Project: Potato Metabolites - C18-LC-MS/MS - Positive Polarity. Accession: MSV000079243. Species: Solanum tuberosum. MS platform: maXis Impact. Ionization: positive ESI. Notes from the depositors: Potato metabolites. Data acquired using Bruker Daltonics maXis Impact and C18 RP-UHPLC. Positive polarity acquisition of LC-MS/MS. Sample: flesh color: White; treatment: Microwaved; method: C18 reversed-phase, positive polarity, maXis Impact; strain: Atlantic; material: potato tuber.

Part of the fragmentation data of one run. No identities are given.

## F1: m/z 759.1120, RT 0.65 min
tall (over 30%): 622.0290, 121.0648. medium (10 to 30%): 623.0314, 138.0912. short (up to 10%): 122.0674, 624.0335, 540.0049, 139.0940.

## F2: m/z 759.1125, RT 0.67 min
tall (over 30%): 622.0275, 121.0648. medium (10 to 30%): 138.0906, 623.0316. short (up to 10%): 122.0694, 540.0055, 624.0342, 139.0935.

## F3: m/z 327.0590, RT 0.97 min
tall (over 30%): 112.0498, 136.0608. medium (10 to 30%): 211.0323, 155.1122, 156.0824, 95.0242, 114.9454, 119.0358, 112.0814. short (up to 10%): 137.9699, 202.8748, 240.0571, 135.8829, 272.9877, 290.1685, 148.0816, 185.1003, 188.1207, 198.0301, 123.0808, 145.0486, 171.0094, 183.1335, 131.9758, 155.9777, 260.8651, 163.1022, 183.0044.

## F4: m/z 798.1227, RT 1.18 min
tall (over 30%): 160.0759. medium (10 to 30%): 177.1011, 622.0289, 161.0800. short (up to 10%): 623.0331, 178.1034, 132.0806, 158.0930, 160.1149, 77.0625.

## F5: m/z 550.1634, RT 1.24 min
tall (over 30%): 385.0842, 339.0763, 367.0747, 176.0152, 222.0212, 238.0159. medium (10 to 30%): 220.0052, 387.0867, 386.0858, 120.0811, 323.0819, 239.0163, 255.0015, 192.0095, 383.0906, 223.0302. short (up to 10%): 321.0656, 340.0838, 166.0864, 190.9771, 208.0102, 149.0079, 162.9854, 178.0166, 384.0881, 221.0067, 194.0152, 368.0734.

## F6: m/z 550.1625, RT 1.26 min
tall (over 30%): 385.0840, 238.0148, 367.0743, 176.0148, 339.0762, 222.0188. medium (10 to 30%): 220.0042, 387.0845, 386.0865, 120.0809, 178.0149, 166.0863, 223.0205, 255.0052, 384.0859, 368.0770, 192.0087, 240.0158, 232.0379. short (up to 10%): 323.0817, 239.0184, 191.0349, 343.0909, 194.9791, 321.0692, 340.0785, 174.0195, 295.9515.

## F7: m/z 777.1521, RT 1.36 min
tall (over 30%): 306.0476, 612.0728, 112.0501, 386.0151, 288.0383. medium (10 to 30%): 594.0645, 178.0628, 613.0703, 500.0460, 152.0590, 595.0569, 387.0178. short (up to 10%): 368.0030, 614.0787, 369.0132, 388.0126, 532.0952, 284.0973, 307.0501, 596.0606, 227.0642, 162.0645, 228.0667, 190.0645, 306.0977, 78.9574, 188.1234, 166.0945.

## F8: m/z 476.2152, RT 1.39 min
tall (over 30%): 120.0801, 166.0861. medium (10 to 30%): 163.0392, 121.0845, 167.0882, 131.0477, 151.0605, 152.0543, 113.0412. short (up to 10%): 163.0629, 112.0477, 119.0641, 164.0483, 436.7536, 135.0452, 136.0615, 222.0504, 95.0285, 122.0857, 142.1253, 133.0561, 203.1100, 103.0564, 165.0507, 195.0115, 190.8687, 371.0997, 430.1510.

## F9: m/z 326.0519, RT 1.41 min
tall (over 30%): 152.0560, 112.0511. medium (10 to 30%): 135.0279, 176.9941, 120.0784, 97.0285. short (up to 10%): 85.0634, 95.0242, 110.0360, 153.0574, 119.9879, 166.0838, 153.0439, 118.1178, 98.9851, 103.0590, 112.0866, 107.0163, 116.9839, 130.9635, 121.0619, 171.9728, 211.9547, 148.9950, 158.9862, 274.9719, 146.9394, 256.9587.

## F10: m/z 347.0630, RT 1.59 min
tall (over 30%): 152.0570, 136.0611, 135.0284. medium (10 to 30%): 97.0287, 137.0614, 188.9629, 130.0492, 120.0849, 166.0542, 130.0863, 126.9781, 100.0594. short (up to 10%): 153.0431, 255.0351, 173.0697, 174.1145, 261.9453, 155.0479, 129.1066, 178.0037, 195.0975, 143.0845, 225.1186, 165.9946, 218.9649, 96.0411, 227.9424, 143.1202.

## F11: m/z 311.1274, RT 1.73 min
tall (over 30%): 181.0615, 134.0265, 110.0257, 157.1073, 100.0748, 116.0935. medium (10 to 30%): 120.0811, 213.1223, 92.0156, 142.0866, 191.0489, 164.0607, 95.0459, 182.0650, 293.1145, 113.0581, 173.0390, 227.1346, 164.0336, 160.0960, 117.1000, 112.0805, 170.8689, 207.0364, 92.0440, 99.0696, 110.0759, 126.0780.

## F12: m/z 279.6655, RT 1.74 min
tall (over 30%): 150.0766. medium (10 to 30%): 133.0521, 132.9590, 190.1157, 193.9313, 239.9985, 163.0460, 84.0823, 209.0911, 151.0873, 126.1290, 97.0746, 111.0103. short (up to 10%): 174.9700, 135.0612, 136.0651, 181.9702, 198.9928, 106.0742, 136.0358, 202.1182, 222.1303, 186.9671, 162.1007, 130.1184, 217.1620, 124.0754, 170.9781.

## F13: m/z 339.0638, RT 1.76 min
tall (over 30%): 136.0603. medium (10 to 30%): 97.0297, 137.0613. short (up to 10%): 139.0737, 203.0305, 176.9842, 222.0532, 205.0300, 161.0821, 232.0868, 195.0446, 100.9723, 129.1017, 172.1214, 226.9496, 116.0721, 276.8679, 111.0899, 126.0343, 131.9186, 166.0534, 225.9964, 129.8939, 210.9369, 219.0549, 281.8929, 86.0980, 298.9864.

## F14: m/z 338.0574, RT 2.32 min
tall (over 30%): 152.0567, 136.0612. medium (10 to 30%): 176.9970, 119.0334, 135.0304, 153.0382, 137.0678, 193.0959, 98.9830, 98.0626, 82.9322, 209.0613. short (up to 10%): 136.0162, 166.1433, 174.9372, 102.9763, 251.9886, 244.0571, 116.9495, 110.0362, 145.0990, 112.0519, 282.1002, 177.9987, 186.0918, 335.9828, 167.0235, 146.0586.

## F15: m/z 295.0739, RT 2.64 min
tall (over 30%): 152.0574, 112.0503, 135.0303. medium (10 to 30%): 97.0298, 95.0235. short (up to 10%): 136.0860, 153.0544, 110.0572, 136.0332, 110.0346, 90.9695, 109.0354, 84.9580, 204.0804, 134.9089, 149.0196, 153.0401, 95.0945, 113.0533, 130.0527, 162.9577, 210.9834, 125.0564, 170.9939, 154.0913, 120.0468, 155.9778, 85.0276.

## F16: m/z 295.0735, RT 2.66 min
tall (over 30%): 152.0564, 112.0504, 135.0292. medium (10 to 30%): 97.0294, 95.0236, 153.0433. short (up to 10%): 110.0345, 166.0716, 113.0539, 83.0500, 98.0370, 94.0407, 158.0433, 154.0592, 130.9955, 124.0393, 136.0318, 183.1175, 202.0404, 128.0447, 108.0432, 154.0384, 264.9177, 137.0652, 129.0141, 229.0047, 243.1448, 136.9676.

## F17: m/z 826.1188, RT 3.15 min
tall (over 30%): 622.0283, 188.0711. medium (10 to 30%): 205.0966, 623.0305. short (up to 10%): 189.0735, 206.0992, 624.0341, 540.0104, 146.0602.

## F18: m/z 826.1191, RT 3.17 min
tall (over 30%): 622.0294, 188.0712. medium (10 to 30%): 205.0967, 623.0307. short (up to 10%): 189.0733, 146.0611, 624.0303, 206.1008.

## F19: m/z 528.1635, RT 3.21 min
tall (over 30%): 188.0703. medium (10 to 30%): 146.0587, 205.0972, 144.0781, 110.0721, 206.1010. short (up to 10%): 189.0747, 102.0562, 239.1139, 268.1116, 227.1189, 159.0930, 267.1060, 244.1596, 138.0681, 174.0363, 221.1089, 278.0724, 240.1165, 328.3872, 267.1781, 179.0505, 230.0801, 117.0635, 190.0857, 249.1011, 481.9850, 261.0500.

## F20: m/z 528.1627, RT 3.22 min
tall (over 30%): 188.0711. medium (10 to 30%): 205.0967, 146.0600, 189.0740. short (up to 10%): 110.0729, 239.1160, 132.0786, 159.0912, 278.0731, 147.0610, 206.0992, 153.0538, 377.1601, 222.0385, 267.1114, 93.0464, 194.0925, 118.0705, 277.0219, 176.0775, 190.0772, 159.1198, 111.0774, 129.1043, 526.2606, 188.0369, 268.1006, 105.0344.

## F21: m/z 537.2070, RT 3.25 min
tall (over 30%): 188.0707. medium (10 to 30%): 146.0600, 205.0955, 189.0731. short (up to 10%): 159.0916, 206.0965, 144.0790, 170.0597, 171.0646, 147.0668, 132.0808, 174.1018, 160.1070, 118.0659, 190.0729, 455.8478, 98.0350.

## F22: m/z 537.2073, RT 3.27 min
tall (over 30%): 188.0706, 146.0602. medium (10 to 30%): 205.0964, 189.0733. short (up to 10%): 144.0799, 170.0615, 159.0910, 206.0987, 132.0787, 147.0646, 171.0630, 190.0712.

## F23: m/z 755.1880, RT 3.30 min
tall (over 30%): 188.0703, 205.0969, 227.0684. medium (10 to 30%): 97.0305, 189.0759, 206.0997, 622.0317. short (up to 10%): 687.9478, 439.0712, 118.0625, 170.0539, 87.0508, 159.0897, 188.9725, 144.0733, 360.2032, 212.0862, 233.0755, 231.0582, 540.0118, 643.0015, 644.0153, 162.0539, 654.0143, 211.0624, 590.1268, 136.0603, 142.0636.

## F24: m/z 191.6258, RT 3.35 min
tall (over 30%): 110.0708. medium (10 to 30%): 156.0770, 93.0462, 111.0723. short (up to 10%): 95.0597, 83.0593, 99.9420, 82.0544, 82.0725, 86.0999, 121.9642, 129.9506, 139.0135, 178.1306, 121.0400, 87.1009, 110.1064, 81.0453, 87.0063, 138.0750, 134.9874, 91.0548, 98.9585, 167.9807, 113.9606, 105.9592, 111.0069, 123.9625.

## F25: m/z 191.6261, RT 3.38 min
tall (over 30%): 110.0711. medium (10 to 30%): 95.0599, 156.0755, 93.0454. short (up to 10%): 86.0942, 83.0607, 111.0724, 178.1338, 93.0694, 121.0378, 82.0600, 109.0702, 135.1168, 84.0823, 136.0753, 127.9479, 140.0564, 97.0439, 135.0775, 157.0763.

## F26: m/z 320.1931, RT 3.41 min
tall (over 30%): 110.0708. medium (10 to 30%): 129.1009, 112.0867, 120.0768, 83.0597, 93.0483, 164.1164. short (up to 10%): 166.0619, 181.0574, 84.0815, 152.1400, 220.1080, 139.0903, 98.0616, 127.0508, 157.1062, 110.0292, 150.1062, 139.0544, 248.1132, 127.0865, 282.1175, 114.1068, 317.1759, 317.1396, 211.1626, 237.1362, 251.1546.

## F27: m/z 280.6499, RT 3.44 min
tall (over 30%): 110.0712. medium (10 to 30%): 195.0875, 167.0940, 93.0451, 207.1246, 246.1351, 111.0717, 122.0710, 274.1273. short (up to 10%): 178.0605, 127.0847, 229.1093, 201.1056, 162.1001, 150.0651, 134.0738, 269.1613, 171.0871, 95.0621, 223.1514, 213.1021, 119.0479, 202.1085, 83.0653, 155.0835, 125.0694, 121.0428, 149.0833.

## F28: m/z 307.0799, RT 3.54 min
tall (over 30%): 136.0619, 152.0571, 135.0300. medium (10 to 30%): 153.0410. short (up to 10%): 137.0631, 110.0355, 153.0573, 97.0285, 119.0351, 136.0327, 150.0777, 109.0514.

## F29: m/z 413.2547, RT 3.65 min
tall (over 30%): 163.0383, 129.1024, 171.1490, 329.1486, 115.0861, 186.1213, 226.1128, 198.1218, 181.0615, 101.0712, 136.0691, 129.0674, 335.1812, 359.2340, 199.1388, 237.1362, 226.0846, 130.0475, 347.2079, 325.2083, 84.0823, 113.0701, 396.2340, 198.0872, 196.1063. medium (10 to 30%): 157.1123, 244.0974, 268.1799.

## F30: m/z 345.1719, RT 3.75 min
tall (over 30%): 110.0716, 221.1017. medium (10 to 30%): 176.0815, 249.0984, 195.0881, 127.0864, 274.1278, 136.0742, 201.1060, 207.1245, 269.1573, 267.1087, 166.0611, 167.0928. short (up to 10%): 292.1438, 264.1448, 194.0921, 306.1204, 204.0763, 111.0742, 223.0818, 93.0452, 324.1300, 250.0822, 222.1043, 156.0751, 148.0877, 235.1157.
